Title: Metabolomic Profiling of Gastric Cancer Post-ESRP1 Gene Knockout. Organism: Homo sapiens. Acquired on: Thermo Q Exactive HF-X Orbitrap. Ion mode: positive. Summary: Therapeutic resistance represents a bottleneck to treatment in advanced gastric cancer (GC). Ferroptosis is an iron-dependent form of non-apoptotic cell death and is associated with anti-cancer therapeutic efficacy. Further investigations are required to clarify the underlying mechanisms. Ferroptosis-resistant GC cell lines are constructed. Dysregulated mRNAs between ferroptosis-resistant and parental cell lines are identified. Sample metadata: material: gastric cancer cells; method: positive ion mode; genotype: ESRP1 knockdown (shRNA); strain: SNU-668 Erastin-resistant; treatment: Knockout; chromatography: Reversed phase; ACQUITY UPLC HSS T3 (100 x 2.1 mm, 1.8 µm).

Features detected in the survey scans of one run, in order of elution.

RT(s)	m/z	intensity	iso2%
427	339.3443	7.9e5	-
427	419.2933	7.7e5	-
427	707.5400	1.1e6	-
427	311.1821	1.0e6	-
427	94.0455	9.3e5	-
428	96.9221	1.1e7	-
428	102.1320	3.2e6	-
428	88.0973	1.0e6	-
428	112.8959	9.1e6	-
428	89.1158	7.7e6	-
428	728.5188	1.9e6	-
428	102.1367	1.1e6	-
429	136.0617	8.3e5	-
429	102.1240	2.8e6	-
430	449.3297	1.8e6	-
430	534.3360	1.0e6	-
430	379.2813	8.2e5	-
430	611.1827	7.7e5	-
430	122.0965	2.1e6	-
431	80.9483	1.2e7	-
431	744.4927	1.8e6	-
431	722.5099	1.6e6	-
431	481.3488	9.2e5	-
431	163.1480	9.1e5	-
431	273.1666	3.0e6	-
431	376.2392	9.3e5	-
431	213.1482	8.7e5	-
432	108.0810	8.0e5	-
432	191.0847	7.7e5	-
432	96.9221	1.3e7	-
432	237.1455	2.6e6	-
432	536.1640	1.3e6	-
432	745.4953	7.7e5	-
433	388.2530	8.3e5	-
433	320.1546	1.3e6	-
433	282.1909	1.2e6	-
433	465.3489	1.1e6	-
433	651.4272	8.9e5	-
433	463.3016	8.0e5	-
434	536.3476	5.9e6	-
434	240.2274	1.7e6	-
434	88.0971	1.1e6	-
434	449.1806	1.0e6	-
434	449.4065	9.6e5	-
434	766.5352	9.1e5	-
434	422.2691	8.2e5	-
435	128.1434	5.4e6	-
435	748.5259	2.3e6	-
435	378.1964	2.0e6	-
435	786.4806	8.9e5	-
435	392.2865	7.9e5	-
435	251.1611	1.1e6	-
436	282.2719	4.8e6	-
436	458.3827	8.1e5	-
437	103.1344	9.2e5	-
438	112.8959	1.3e7	-
438	102.1467	3.1e6	-
438	282.3662	1.2e6	-
438	88.1159	1.1e6	-
438	551.3538	8.3e5	-
438	144.1746	1.9e6	-
438	267.2558	1.2e6	-
439	102.0919	1.3e7	-
439	89.1158	7.1e6	-
439	716.5210	9.8e5	-
439	337.2730	9.5e5	-
439	331.2084	2.4e6	-
440	102.1089	3.1e6	-
440	467.1009	8.4e5	-
440	84.0962	8.1e5	-
440	239.2245	1.3e7	-
440	657.4838	1.5e6	-
440	447.2915	1.4e6	-
440	266.2433	1.2e6	-
440	302.2449	1.1e6	-
440	282.1898	1.1e6	-
440	242.9251	9.0e5	-
440	131.1624	3.1e6	-
440	417.2450	2.6e6	-
440	349.1825	2.4e6	-
440	305.1565	2.3e6	-
440	261.1304	1.8e6	-
440	183.8964	1.2e6	-
440	88.0972	9.5e5	-
440	252.2275	8.2e5	-
441	641.5116	1.9e6	-
441	191.1211	1.8e6	-
441	140.9034	7.9e5	-
441	123.9408	5.9e6	-
441	772.5195	1.2e6	-
441	449.1804	9.4e5	-
441	379.2811	9.0e5	-
441	422.2691	7.7e5	-
442	107.9670	1.1e7	-
442	764.5723	1.1e7	12
442	663.4523	1.0e7	-
442	750.5582	7.3e6	12
442	685.4345	7.1e6	-
442	275.1190	6.5e6	-
442	764.5350	2.9e6	-
442	701.4083	2.6e6	-
442	765.5387	2.3e6	-
442	165.9253	2.2e6	-
442	223.8837	2.0e6	-
442	409.1827	1.2e6	-
442	160.0862	1.0e6	-
442	102.1346	9.4e5	-
442	502.3152	8.5e5	-
442	249.8864	8.0e5	-
442	225.2089	8.5e6	-
442	724.5267	2.1e6	-
442	746.5082	1.9e6	-
442	324.8348	1.5e6	-
442	768.4892	1.3e6	-
442	642.5139	9.7e5	-
442	407.2760	7.9e5	-
443	421.2665	4.6e6	-
443	102.1242	2.6e6	-
443	214.8358	2.1e6	-
443	208.9182	1.1e6	-
443	216.8330	8.0e5	-
443	369.3507	7.7e5	-
443	232.8963	1.7e6	-
443	610.1826	1.1e6	-
443	552.3216	9.7e5	-
443	453.3425	8.9e5	-
443	782.5626	8.6e5	-
443	586.4566	8.0e5	-
444	90.9770	7.7e6	-
444	123.9408	6.4e6	-
444	494.2799	2.9e6	-
444	299.8132	2.5e6	-
444	129.1022	1.6e6	-
444	272.7942	1.5e6	-
444	216.9224	1.4e6	-
444	365.1566	1.1e6	-
444	329.1927	9.9e5	-
444	206.8937	9.6e5	-
444	308.8612	8.1e5	-
444	377.1928	1.1e7	-
444	105.0426	4.3e6	-
444	239.8576	2.9e6	-
444	246.1389	2.3e6	-
444	373.7454	1.7e6	-
444	281.8422	1.3e6	-
444	301.1616	1.2e6	-
444	429.7067	1.2e6	-
444	305.1826	1.1e6	-
444	387.7223	1.1e6	-
444	317.1930	1.1e6	-
444	301.8103	1.0e6	-
444	158.9639	9.0e5	-
444	413.7324	8.6e5	-
445	239.1614	2.0e6	-
445	357.7717	1.5e6	-
445	225.8808	1.4e6	-
445	433.7011	1.3e6	-
445	375.7429	1.2e6	-
445	330.7527	1.1e6	-
445	171.0990	9.4e5	-
445	332.7498	9.1e5	-
445	250.9026	9.1e5	-
445	136.0617	8.9e5	-
445	82.9453	7.5e6	-
445	222.8675	2.1e6	-
445	288.7682	2.0e6	-
445	241.8546	1.9e6	-
445	266.8765	1.7e6	-
445	269.2007	9.4e5	-
445	489.6626	8.6e5	-
445	89.0713	8.0e5	-
445	328.7557	8.0e5	-
445	191.9279	7.9e5	-
446	181.8991	3.0e6	-
446	102.1091	2.6e6	-
446	313.7899	2.3e6	-
446	83.0472	2.2e6	-
446	106.9508	2.1e6	-
446	212.8387	2.0e6	-
446	116.8910	1.8e6	-
446	302.1438	1.4e6	-
446	317.1144	1.4e6	-
446	198.8619	1.4e6	-
446	248.8701	1.4e6	-
446	196.8649	1.4e6	-
446	398.7676	1.2e6	-
446	138.9064	1.2e6	-
446	290.7655	1.1e6	-
446	384.7904	1.1e6	-
446	261.1095	1.1e6	-
446	505.6367	1.1e6	-
446	154.8803	1.0e6	-
446	224.8920	9.3e5	-
446	516.6813	8.9e5	-
446	474.6967	8.2e5	-
446	98.9190	8.0e6	-
446	139.9145	7.6e6	-
446	297.8160	2.5e6	-
446	259.1512	1.8e6	-
446	447.6778	1.5e6	-
446	326.8320	1.4e6	-
446	389.2501	1.3e6	-
446	224.8647	1.3e6	-
446	389.7193	1.3e6	-
446	283.8391	1.3e6	-
446	317.7844	1.1e6	-
446	404.6852	1.1e6	-
446	121.9745	9.1e5	-
446	415.7301	8.4e5	-
446	268.8738	8.0e5	-
447	493.2763	9.6e6	-
447	173.0783	4.5e6	-
447	79.9902	3.6e6	-
447	122.9246	2.7e6	-
447	282.8504	1.7e6	-
447	329.7638	1.5e6	-
447	270.7972	1.4e6	-
447	340.8089	1.4e6	-
447	172.9562	1.3e6	-
447	238.8414	1.2e6	-
447	371.7485	1.2e6	-
447	400.7647	1.1e6	-
447	356.7828	1.0e6	-
447	230.8099	1.0e6	-
447	302.7452	9.5e5	-
447	391.7168	9.2e5	-
447	406.6823	8.8e5	-
447	254.8155	8.7e5	-
447	333.7586	8.4e5	-
447	388.7114	8.2e5	-
447	319.1511	4.9e6	-
447	315.7870	2.8e6	-
447	255.8316	2.3e6	-
447	197.8731	1.9e6	-
447	257.8288	1.7e6	-
447	267.1852	1.6e6	-
447	148.0966	1.6e6	-
447	106.0865	1.6e6	-
447	431.7042	1.4e6	-
447	141.9127	1.4e6	-
447	286.7711	1.4e6	-
447	127.0727	1.2e6	-
447	228.8128	1.2e6	-
447	304.7422	1.1e6	-
447	416.7386	1.0e6	-
447	362.7005	1.0e6	-
447	298.8244	9.4e5	-
447	111.0204	8.9e5	-
447	364.6981	8.3e5	-
447	414.7412	8.2e5	-
447	199.8704	8.1e5	-
447	295.1872	8.0e5	-
447	114.8929	8.6e6	-
447	141.1133	5.6e6	-
447	150.1123	5.6e6	-
447	102.1249	2.3e6	-
447	331.7611	1.8e6	-
447	170.8542	1.8e6	-
447	172.8514	1.5e6	-
447	84.0777	1.3e6	-
447	118.0864	1.3e6	-
447	449.6751	1.2e6	-
447	355.7746	1.2e6	-
447	342.8061	1.2e6	-
447	422.6561	1.1e6	-
447	184.9854	1.1e6	-
447	346.7265	1.1e6	-
447	458.7227	1.0e6	-
447	576.4742	8.4e5	-
448	113.1075	8.4e6	-
448	84.0663	2.0e6	-
448	560.5000	1.0e6	-
448	227.1750	9.0e5	-
448	273.8026	8.8e5	-
448	306.7395	7.9e5	-
448	88.0761	6.5e6	-
448	134.0712	3.5e6	-
448	130.0862	1.6e6	-
448	167.1065	1.0e6	-
448	458.4196	9.9e5	-
448	207.0987	9.5e5	-
448	520.5079	8.4e5	-
448	308.2942	8.3e5	-
448	224.1277	8.1e5	-
449	247.2416	8.5e6	-
449	245.2258	5.2e6	-
449	338.3409	4.0e6	-
449	198.1850	3.3e6	-
449	278.2474	3.2e6	-
449	184.1694	3.1e6	-
449	561.5342	2.8e6	-
449	212.2006	2.7e6	-
449	564.5531	2.7e6	-
449	226.2162	2.6e6	-
449	240.2319	2.5e6	-
449	228.2319	2.5e6	-
449	170.1538	2.4e6	-
449	100.0760	1.9e6	-
449	149.1323	1.3e6	-
449	293.2833	1.3e6	-
449	98.9845	1.3e6	-
449	79.0547	1.1e6	-
449	297.2893	9.0e5	-
449	254.2474	9.9e6	-
449	156.1382	2.6e6	-
449	163.1479	1.2e6	-
449	70.5687	1.2e6	-
449	125.0961	1.1e6	-
449	181.1585	9.3e5	-
449	70.5699	8.6e5	-
450	103.1120	8.8e6	-
450	397.2789	7.7e6	-
450	83.0608	4.4e6	-
450	455.3202	3.7e6	-
450	85.0783	1.9e6	-
450	116.0708	1.7e6	-
450	79.0758	1.7e6	-
450	772.5832	1.6e6	-
450	300.2772	1.5e6	-
450	760.5812	1.4e6	-
450	746.5669	1.3e6	-
450	83.0860	6.2e6	-
450	85.1016	3.4e6	-
450	217.9958	1.0e6	-
451	83.0376	1.2e7	-
451	303.1648	4.3e6	-
451	114.0735	1.9e6	-
451	619.4804	3.4e6	-
451	648.5153	2.1e6	-
452	266.2035	7.6e6	-
452	245.1230	1.8e6	-
452	167.1540	1.7e6	-
452	214.1674	1.3e7	-
452	408.2700	1.1e7	-
452	271.9767	1.1e7	-
452	391.2800	7.6e6	-
452	247.1135	7.5e6	-
452	192.6464	7.5e6	-
452	367.2435	7.4e6	-
452	186.0357	7.0e6	-
452	621.4980	6.9e6	57
452	365.2277	5.3e6	-
452	399.2606	4.9e6	-
452	427.3012	4.9e6	-
452	310.0382	4.9e6	-
452	126.9990	4.8e6	-
452	400.2644	4.6e6	-
452	456.3076	3.2e6	-
452	341.0358	3.2e6	-
452	207.6699	3.0e6	-
452	620.4833	3.0e6	-
453	398.2661	5.6e6	-
453	441.3075	5.3e6	-
453	273.9739	5.3e6	-
453	200.0430	5.2e6	-
453	302.0067	3.6e6	-
453	446.1730	3.4e6	-
453	206.0871	2.8e6	-
453	343.0330	2.8e6	-
453	401.2589	2.4e6	-
453	280.9786	1.2e7	-
453	436.9993	6.2e6	-
453	224.0892	5.8e6	-
453	410.3106	5.8e6	-
453	324.0457	3.9e6	-
453	307.0121	3.2e6	-
453	326.0427	3.2e6	-
453	379.9164	3.0e6	-
453	301.0110	2.6e6	-
453	305.0150	2.4e6	-
453	495.3518	2.4e6	-
453	378.2482	2.3e6	-
454	294.9862	1.3e7	-
454	282.9757	1.3e7	-
454	417.9683	1.1e7	-
454	145.0009	1.1e7	-
454	314.0169	1.1e7	-
454	239.1255	1.1e7	-
454	261.9477	1.0e7	87
454	181.0654	7.2e6	-
454	274.9876	6.2e6	-
454	439.9978	4.9e6	-
454	277.9524	4.7e6	-
454	281.9797	4.5e6	-
454	300.0095	4.4e6	-
454	226.9915	4.4e6	-
454	221.0714	4.2e6	-
454	176.0321	4.2e6	-
454	276.9848	4.0e6	-
454	375.9216	3.9e6	-
454	377.9186	3.8e6	-
454	216.0634	3.8e6	-
454	265.9423	3.7e6	-
454	275.9552	3.4e6	-
454	350.9061	3.3e6	-
454	460.3394	3.2e6	-
454	415.2925	2.8e6	-
454	361.9055	2.7e6	-
454	381.9032	2.5e6	-
454	357.9109	2.5e6	-
